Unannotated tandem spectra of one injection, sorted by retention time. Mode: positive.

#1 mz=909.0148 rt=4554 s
95.0850 : 0.108
109.1011 : 0.049
124.9995 : 0.072
184.0724 : 1.000
283.0182 : 0.100
316.9001 : 0.064
398.9929 : 0.108
400.9944 : 0.247
605.5361 : 0.062
674.9526 : 0.115

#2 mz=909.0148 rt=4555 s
605.7219 : 0.103
607.7397 : 0.235
625.6134 : 0.148
626.5781 : 0.109
627.6730 : 0.305
635.8064 : 0.161
849.8638 : 0.207
851.0047 : 1.000
890.9028 : 0.157
891.7858 : 0.229

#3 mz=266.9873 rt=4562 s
123.0420 : 0.152
169.1440 : 0.323
207.1808 : 0.125
209.1857 : 0.172
211.0928 : 0.102
221.2687 : 0.094
231.1980 : 0.107
248.2038 : 0.330
249.1841 : 1.000
250.1712 : 0.103

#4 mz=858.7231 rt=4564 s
183.9736 : 1.000
602.4050 : 0.030
622.8511 : 0.051
675.8364 : 0.029
773.6832 : 0.026
796.8886 : 0.029
798.6234 : 0.068
799.5071 : 0.060
840.7279 : 0.174
841.7585 : 0.078

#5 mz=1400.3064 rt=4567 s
823.6984 : 0.074
1158.2388 : 0.054
1227.3854 : 0.053
1233.3550 : 0.061
1254.1058 : 0.070
1259.3926 : 0.059
1315.0868 : 0.059
1342.3804 : 0.093
1382.2933 : 0.206
1383.3378 : 1.000

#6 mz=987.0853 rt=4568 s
576.6003 : 0.072
687.7458 : 0.291
902.9485 : 0.130
926.4215 : 0.171
927.0853 : 0.127
927.8741 : 0.070
929.8470 : 0.091
952.0190 : 0.088
968.9489 : 0.575
970.0007 : 1.000

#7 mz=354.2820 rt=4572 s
102.9830 : 1.000
175.0359 : 0.513
267.1180 : 0.042
294.0345 : 0.076
295.0567 : 0.038
296.2472 : 0.032
319.2974 : 0.028
336.2782 : 0.216
337.2213 : 0.243

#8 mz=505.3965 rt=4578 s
417.3727 : 0.063
429.3007 : 0.066
445.3259 : 0.270
447.2511 : 0.189
448.3734 : 0.069
463.3543 : 0.077
469.5296 : 0.061
487.3912 : 1.000
488.4066 : 0.289
496.8550 : 0.209

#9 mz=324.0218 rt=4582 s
178.9864 : 0.102
235.2425 : 0.101
263.1624 : 0.091
264.1367 : 0.514
265.0405 : 0.413
266.1180 : 0.184
288.2398 : 0.118
305.2217 : 0.564
306.2426 : 1.000
307.2165 : 0.261

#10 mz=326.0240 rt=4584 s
222.9928 : 0.052
223.9773 : 0.069
224.9780 : 0.334
248.9722 : 0.027
265.0037 : 0.028
266.0048 : 0.432
266.9882 : 1.000

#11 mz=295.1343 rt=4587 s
122.9645 : 0.064
179.0860 : 0.063
221.1787 : 0.097
235.1498 : 0.196
237.0329 : 0.180
249.2193 : 0.094
253.1540 : 0.103
259.2301 : 0.172
277.1811 : 1.000
278.1510 : 0.178

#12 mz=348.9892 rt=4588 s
123.1293 : 0.059
191.1871 : 0.058
289.2124 : 0.099
291.2708 : 0.092
303.3162 : 0.073
307.3221 : 0.057
313.3780 : 0.112
330.3190 : 0.090
331.2974 : 1.000
332.2406 : 0.084

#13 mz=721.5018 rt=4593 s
184.0725 : 1.000
185.0765 : 0.071
266.9963 : 0.027
321.3803 : 0.035
356.3876 : 0.081
357.3936 : 0.056
371.7387 : 0.027
387.2591 : 0.035
495.6710 : 0.034
529.3091 : 0.027

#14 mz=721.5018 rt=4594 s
184.1041 : 0.309
356.4069 : 1.000
357.3881 : 0.604
597.2557 : 0.106
661.5602 : 0.310
663.5115 : 0.168
685.8456 : 0.092
702.6688 : 0.091
703.6624 : 0.588
704.6501 : 0.232

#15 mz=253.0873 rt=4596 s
58.9841 : 0.076
138.1018 : 0.107
168.9242 : 0.116
192.9781 : 0.588
195.0380 : 0.237
196.1567 : 0.232
210.9686 : 1.000
217.1380 : 0.079
235.1414 : 0.765
236.1405 : 0.165

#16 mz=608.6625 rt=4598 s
296.2983 : 0.128
352.4001 : 0.176
548.4396 : 0.095
549.3504 : 0.109
550.5305 : 0.115
551.4028 : 0.107
552.3503 : 0.846
590.6630 : 0.916
591.5502 : 1.000
592.4163 : 0.131

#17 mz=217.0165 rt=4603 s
59.0687 : 0.117
111.0698 : 0.052
114.0647 : 0.074
114.9928 : 0.049
155.0373 : 0.215
157.0115 : 1.000
157.8879 : 0.045
173.0187 : 0.279
175.0842 : 0.106
199.1443 : 0.482

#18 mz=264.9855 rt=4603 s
97.1006 : 0.035
109.1009 : 0.026
221.9920 : 0.170
222.9759 : 1.000
223.9775 : 0.311
224.9780 : 0.057
247.2412 : 0.087
247.9709 : 0.051
251.9830 : 0.027
264.9857 : 0.689

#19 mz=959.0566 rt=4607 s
576.2316 : 0.125
659.6647 : 0.222
873.9752 : 0.136
898.7119 : 0.167
899.8276 : 0.245
900.9068 : 0.390
901.6788 : 0.142
940.9694 : 0.366
942.0440 : 0.460
959.0539 : 1.000

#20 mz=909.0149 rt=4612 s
607.5615 : 0.129
625.6115 : 0.179
626.4976 : 0.105
627.5468 : 0.311
649.6545 : 0.098
823.8154 : 0.108
824.6804 : 0.119
849.5972 : 0.236
850.9474 : 1.000
891.8108 : 0.138

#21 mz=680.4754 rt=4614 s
595.1823 : 0.239
596.2173 : 0.109
620.5953 : 0.172
621.7834 : 0.209
622.7460 : 0.157
623.8284 : 0.278
624.5050 : 0.533
645.3346 : 0.164
662.5458 : 1.000
663.4641 : 0.572

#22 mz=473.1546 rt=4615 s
103.0746 : 0.095
116.9674 : 0.200
123.1162 : 0.040
181.0823 : 0.032
195.0354 : 1.000
237.0818 : 0.240
269.1335 : 0.036
305.0923 : 0.077
361.1551 : 0.516
417.2171 : 0.663

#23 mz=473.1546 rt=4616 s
194.9730 : 0.108
237.0032 : 1.000
399.2897 : 0.048
413.2756 : 0.107
415.3028 : 0.114
417.2241 : 0.544
429.3358 : 0.045
454.4905 : 0.077
455.4396 : 0.236
456.4355 : 0.074

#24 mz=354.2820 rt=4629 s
103.0067 : 1.000
175.0566 : 0.513
280.1608 : 0.026
294.1741 : 0.075
295.1417 : 0.046
312.0147 : 0.027
318.2118 : 0.025
319.2388 : 0.025
336.2069 : 0.273
337.1868 : 0.300

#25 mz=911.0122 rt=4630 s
627.6273 : 0.188
628.6219 : 0.130
825.7891 : 0.178
826.6681 : 0.200
850.7927 : 0.126
851.8115 : 0.160
852.9693 : 1.000
853.8187 : 0.158
892.7720 : 0.236
893.7493 : 0.366

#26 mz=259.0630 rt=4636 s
156.8234 : 0.296
163.1314 : 0.177
177.0425 : 0.330
185.0653 : 0.171
199.0239 : 0.514
215.0544 : 0.277
216.1485 : 0.173
217.0710 : 1.000
241.1302 : 0.931
242.1356 : 0.237

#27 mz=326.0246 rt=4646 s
123.0683 : 0.052
265.1915 : 0.066
266.0160 : 1.000
267.1602 : 0.323
268.1635 : 0.071
284.1017 : 0.063
290.3038 : 0.048
307.2692 : 0.363
308.3210 : 0.470
309.3209 : 0.157

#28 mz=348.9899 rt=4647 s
233.1478 : 0.106
265.1573 : 0.082
288.3565 : 0.109
289.1968 : 0.271
291.0695 : 0.224
307.1302 : 0.146
313.2820 : 0.094
330.3260 : 0.143
331.2960 : 1.000
332.3409 : 0.085

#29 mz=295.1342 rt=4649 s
123.0093 : 0.082
179.0329 : 0.118
207.0773 : 0.118
235.0570 : 0.200
237.0756 : 0.295
249.1244 : 0.101
253.2222 : 0.099
259.2174 : 0.112
277.0995 : 1.000
278.1602 : 0.135

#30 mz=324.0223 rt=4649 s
179.0262 : 0.021
222.9759 : 0.398
238.9998 : 0.031
264.0024 : 0.374
264.9862 : 1.000

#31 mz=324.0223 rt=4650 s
180.0072 : 0.271
238.9813 : 0.165
263.1672 : 0.155
264.0872 : 0.705
265.0696 : 0.507
266.0457 : 0.179
267.0693 : 0.159
305.1948 : 0.715
306.2945 : 1.000
307.1994 : 0.307

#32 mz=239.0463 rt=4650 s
116.9675 : 0.470
117.9708 : 0.202
138.0000 : 0.532
161.9998 : 0.267
179.0264 : 0.849
180.9945 : 0.363
182.1534 : 0.120
195.0355 : 0.376
196.0389 : 1.000
197.0400 : 0.573

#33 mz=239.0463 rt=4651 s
124.0953 : 0.049
133.0171 : 0.060
178.0135 : 0.053
178.9599 : 1.000
182.1295 : 0.090
194.9908 : 0.371
196.0078 : 0.722
197.0138 : 0.462
221.1276 : 0.445
222.2174 : 0.085

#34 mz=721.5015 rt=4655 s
184.0366 : 0.283
591.4708 : 0.116
597.6015 : 0.134
636.5164 : 0.163
637.4107 : 0.105
661.4903 : 0.632
662.5392 : 0.156
663.4160 : 0.327
703.4438 : 1.000
704.6266 : 0.257

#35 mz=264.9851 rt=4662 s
95.0849 : 0.021
207.0024 : 0.022
221.9919 : 0.115
222.9759 : 1.000
223.9775 : 0.221
224.9785 : 0.023
247.2411 : 0.060
247.9708 : 0.035
251.9819 : 0.022
264.9859 : 0.758

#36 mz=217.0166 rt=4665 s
59.0645 : 0.229
115.0299 : 0.067
154.9899 : 0.288
157.0384 : 1.000
158.0482 : 0.078
173.0991 : 0.331
175.1973 : 0.122
189.1353 : 0.067
199.1365 : 0.338
200.2030 : 0.063

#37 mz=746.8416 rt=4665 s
124.9993 : 0.007
164.0080 : 0.009
184.0726 : 0.350
605.4868 : 0.009
703.4633 : 0.016
746.8436 : 1.000

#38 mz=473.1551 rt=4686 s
103.0746 : 0.102
104.9917 : 0.056
116.9669 : 0.041
195.0353 : 0.796
237.0823 : 0.709
290.7804 : 0.037
296.9401 : 0.058
361.1553 : 0.254
391.8657 : 0.036
417.2177 : 1.000

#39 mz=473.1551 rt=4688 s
195.0855 : 0.092
237.0598 : 1.000
291.2110 : 0.041
413.2103 : 0.115
415.2167 : 0.105
417.2710 : 0.577
429.3146 : 0.046
454.4598 : 0.063
455.4045 : 0.237
456.4359 : 0.057

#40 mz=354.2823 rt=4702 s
102.9872 : 1.000
175.0201 : 0.439
180.9853 : 0.023
267.1386 : 0.032
294.1441 : 0.085
295.1584 : 0.046
296.1652 : 0.046
319.3337 : 0.025
336.2015 : 0.195
337.2003 : 0.321

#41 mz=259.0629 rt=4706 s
156.9309 : 0.219
173.1610 : 0.157
185.0704 : 0.165
199.1005 : 0.306
216.1580 : 0.134
216.9550 : 0.979
223.1898 : 0.181
240.1952 : 0.134
241.1768 : 1.000
242.1672 : 0.321

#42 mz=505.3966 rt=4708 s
389.3902 : 0.083
421.2365 : 0.100
445.2602 : 0.274
446.4182 : 0.069
447.2583 : 0.245
463.3822 : 0.117
469.3604 : 0.118
487.4478 : 1.000
488.4319 : 0.420
497.1266 : 0.234

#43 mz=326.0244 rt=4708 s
98.9835 : 0.116
183.0224 : 0.031
223.9939 : 0.383
224.9780 : 0.550
233.0353 : 0.050
249.9730 : 0.166
266.0047 : 0.164
266.9852 : 1.000
267.0085 : 0.272
267.9926 : 0.072

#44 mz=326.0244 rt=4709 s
137.0806 : 0.065
183.0804 : 0.061
197.0957 : 0.062
245.0935 : 0.078
250.9662 : 0.240
266.2358 : 0.066
267.0020 : 1.000
308.2751 : 0.075
309.2216 : 0.245
310.3855 : 0.066

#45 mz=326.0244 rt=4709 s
222.9930 : 0.064
223.9774 : 0.127
224.9780 : 0.721
248.9724 : 0.024
266.0051 : 0.365
266.9883 : 1.000

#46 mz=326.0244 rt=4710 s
181.0098 : 0.061
265.2895 : 0.119
266.0284 : 1.000
267.1097 : 0.321
268.1810 : 0.090
284.3006 : 0.077
290.3101 : 0.067
307.2690 : 0.260
308.3309 : 0.417
309.3044 : 0.076

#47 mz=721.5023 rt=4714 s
91.1205 : 0.037
153.9140 : 0.039
184.0726 : 1.000
185.0760 : 0.122
363.9195 : 0.035
400.9939 : 0.105
467.7617 : 0.039
580.7117 : 0.043
643.6219 : 0.040
653.3150 : 0.040

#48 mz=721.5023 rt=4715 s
183.9495 : 0.314
575.5565 : 0.140
636.3951 : 0.192
637.1407 : 0.138
645.4720 : 0.154
661.3013 : 0.541
661.9542 : 0.226
663.2391 : 0.377
703.4266 : 1.000
704.4697 : 0.207

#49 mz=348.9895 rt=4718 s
179.0729 : 0.137
235.1056 : 0.139
267.0009 : 0.205
289.1424 : 0.374
291.1501 : 0.304
303.2166 : 0.119
330.2090 : 0.176
331.2236 : 1.000
332.1571 : 0.164
340.2205 : 0.150

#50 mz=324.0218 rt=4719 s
179.0261 : 0.024
222.9757 : 0.171
238.9985 : 0.030
264.0023 : 0.464
264.9861 : 1.000

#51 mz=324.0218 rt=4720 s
179.1176 : 0.176
179.9977 : 0.170
264.1012 : 0.633
265.1021 : 0.494
266.1772 : 0.224
267.1589 : 0.112
282.2523 : 0.124
305.2544 : 0.451
306.2235 : 1.000
307.2153 : 0.261

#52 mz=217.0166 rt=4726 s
59.0889 : 0.204
111.0582 : 0.098
129.1103 : 0.090
154.9599 : 0.532
157.0477 : 1.000
157.9624 : 0.074
173.0621 : 0.445
175.0916 : 0.119
176.0201 : 0.064
199.0690 : 0.515

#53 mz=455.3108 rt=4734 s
325.1383 : 0.162
329.2370 : 0.214
367.2426 : 0.152
371.1399 : 0.212
372.9878 : 0.377
381.1540 : 0.129
395.2897 : 0.497
397.2176 : 0.293
437.2730 : 1.000
438.3579 : 0.256

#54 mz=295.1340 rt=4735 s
123.0340 : 0.092
178.9484 : 0.209
221.1739 : 0.071
235.0371 : 0.218
237.0374 : 0.260
253.0592 : 0.083
259.1539 : 0.114
267.1991 : 0.082
277.1539 : 1.000
278.2130 : 0.121

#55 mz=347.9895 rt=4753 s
178.0026 : 0.172
263.1229 : 0.317
276.2412 : 0.194
288.2153 : 0.474
291.2720 : 0.172
304.1471 : 0.229
306.3650 : 0.215
313.2804 : 0.213
330.4063 : 1.000
331.2616 : 0.905

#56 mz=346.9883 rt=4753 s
99.0615 : 0.240
104.9917 : 1.000
123.0794 : 0.358
132.9824 : 0.245
139.1667 : 0.216
161.0178 : 0.350
286.9785 : 0.517
291.9291 : 0.242
328.9713 : 0.287

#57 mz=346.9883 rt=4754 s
214.2089 : 0.072
264.9493 : 0.088
287.0880 : 0.238
289.0497 : 0.139
302.9392 : 0.081
303.9485 : 0.108
305.0361 : 0.088
312.1362 : 0.070
328.3340 : 0.103
329.2608 : 1.000

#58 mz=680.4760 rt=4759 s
595.3668 : 0.191
599.1785 : 0.087
620.3681 : 0.175
621.4211 : 0.210
622.3353 : 0.313
623.3206 : 0.296
624.4586 : 0.267
645.0420 : 0.118
662.6268 : 1.000
663.6218 : 0.540

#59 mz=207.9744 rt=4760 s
125.0216 : 0.662
137.0298 : 0.529
163.1090 : 0.471
165.0628 : 0.492
166.0572 : 0.923
167.0139 : 0.880
180.2335 : 0.729
189.0222 : 0.482
190.2124 : 0.862
191.1456 : 1.000

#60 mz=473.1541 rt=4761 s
103.0745 : 0.066
104.9919 : 0.070
116.9674 : 0.150
195.0353 : 1.000
237.0823 : 0.187
253.1379 : 0.059
296.9402 : 0.073
305.0911 : 0.146
361.1550 : 0.554
417.2168 : 0.636

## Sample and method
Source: Homo sapiens
Mass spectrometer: LTQ Orbitrap Velos
Time: 3 hours
Treatment: icMERS-CoV infection
Method: lipidomics, positive mode
Material: Calu-3 2B4 cells
Title: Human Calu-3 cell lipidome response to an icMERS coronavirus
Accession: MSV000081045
